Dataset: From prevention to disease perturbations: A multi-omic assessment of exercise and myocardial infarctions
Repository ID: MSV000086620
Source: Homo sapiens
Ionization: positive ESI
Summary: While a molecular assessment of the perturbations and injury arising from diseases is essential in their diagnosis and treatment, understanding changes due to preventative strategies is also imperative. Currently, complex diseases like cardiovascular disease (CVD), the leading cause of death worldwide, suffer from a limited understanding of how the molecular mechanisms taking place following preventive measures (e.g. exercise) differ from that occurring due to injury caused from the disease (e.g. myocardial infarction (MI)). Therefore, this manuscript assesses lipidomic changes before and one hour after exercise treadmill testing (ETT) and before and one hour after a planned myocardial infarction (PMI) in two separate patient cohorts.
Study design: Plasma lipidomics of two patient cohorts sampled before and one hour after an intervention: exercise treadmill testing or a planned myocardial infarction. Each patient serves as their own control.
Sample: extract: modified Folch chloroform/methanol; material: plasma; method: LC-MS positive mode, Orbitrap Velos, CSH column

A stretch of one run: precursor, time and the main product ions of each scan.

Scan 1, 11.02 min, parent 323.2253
vs [50-100%]:
305.2651
s [20-50%]:
263.2868
m [5-20%]:
265.1569 / 238.8346 / 286.9182 / 240.9918 / 304.3595 / 314.8163 / 277.2671 / 262.3164 / 208.8782 / 221.0297 / 291.2642 / 235.0262 / 306.2228 / 137.1490 / 282.1036 / 264.1122 / 145.0751 / 191.1807 / 237.8198 / 211.0582
w [0-5%]:
292.7376 / 179.0481 / 293.3426 / 182.0779 / 218.8651 / 188.0240 / 249.2526 / 83.0805 / 225.0784 / 169.1585 / 157.0217 / 284.8626 / 217.1620 / 246.1652

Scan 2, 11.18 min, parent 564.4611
vs [50-100%]:
270.2650
s [20-50%]:
546.4487 / 321.2261
m [5-20%]:
547.4727 / 288.2916
w [0-5%]:
271.2565

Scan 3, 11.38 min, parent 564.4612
vs [50-100%]:
270.2598
s [20-50%]:
546.4098 / 321.1765
m [5-20%]:
547.2700
w [0-5%]:
288.3180

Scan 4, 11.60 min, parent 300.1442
vs [50-100%]:
300.1437 / 282.2704
s [20-50%]:
283.2073 / 272.3329
m [5-20%]:
268.2843 / 241.0813 / 214.9298 / 242.0313 / 281.2003 / 254.2053 / 168.0701 / 186.0498 / 259.0887 / 239.9903
w [0-5%]:
232.2362 / 235.2010 / 198.9556 / 255.1282 / 264.3207 / 284.3026 / 243.9574 / 185.1527 / 202.1878 / 203.8588 / 237.1032 / 247.2173 / 71.9309 / 136.9833 / 100.9846 / 211.2201

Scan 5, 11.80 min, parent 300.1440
vs [50-100%]:
282.3382 / 272.3218
s [20-50%]:
242.1438 / 240.0004 / 239.2090 / 257.1115 / 283.2402
m [5-20%]:
173.0830 / 182.0480 / 201.0950 / 236.0958 / 200.2519 / 254.3052 / 128.9292 / 214.0925 / 113.0022 / 256.3244 / 227.1764 / 241.2970 / 159.1228 / 95.1228 / 258.2509 / 268.0088 / 179.1887 / 193.1933 / 213.1256 / 230.2103
w [0-5%]:
69.0194 / 232.8906 / 244.1456 / 151.9821 / 199.1888 / 84.1095

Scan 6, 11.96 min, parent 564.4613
vs [50-100%]:
546.4816 / 321.2673
m [5-20%]:
271.2831 / 547.4337 / 382.2790 / 322.3297

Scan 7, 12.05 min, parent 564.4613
vs [50-100%]:
270.3080
s [20-50%]:
546.4501 / 321.2107

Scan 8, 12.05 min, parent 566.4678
vs [50-100%]:
566.4692 / 271.2828 / 270.2798
m [5-20%]:
322.2102 / 547.4571 / 321.2068 / 272.2863
w [0-5%]:
548.4605 / 564.4554 / 323.2126

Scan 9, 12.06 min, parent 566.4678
vs [50-100%]:
547.5486
s [20-50%]:
321.3811
m [5-20%]:
548.4979

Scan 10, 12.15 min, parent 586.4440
vs [50-100%]:
270.2653
m [5-20%]:
527.3689 / 271.2523 / 568.4659
w [0-5%]:
569.4266 / 567.7927 / 551.4033 / 528.4463

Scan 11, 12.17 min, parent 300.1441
vs [50-100%]:
272.3170 / 282.2949 / 283.1617 / 239.9987 / 258.1524
s [20-50%]:
265.1578 / 256.0833 / 259.1134 / 243.2183 / 234.1460 / 241.1396
m [5-20%]:
228.1231 / 177.9310 / 195.2086 / 123.0092 / 148.9551 / 168.1637 / 172.1997 / 226.1931 / 216.2175 / 215.1242 / 232.0863 / 229.9396 / 267.2362 / 93.0064 / 186.8943 / 157.1492 / 238.1799 / 169.1141
w [0-5%]:
229.2721 / 266.1253 / 151.1848

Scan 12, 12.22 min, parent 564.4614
vs [50-100%]:
270.2692
s [20-50%]:
546.4469 / 321.1795
m [5-20%]:
382.2277
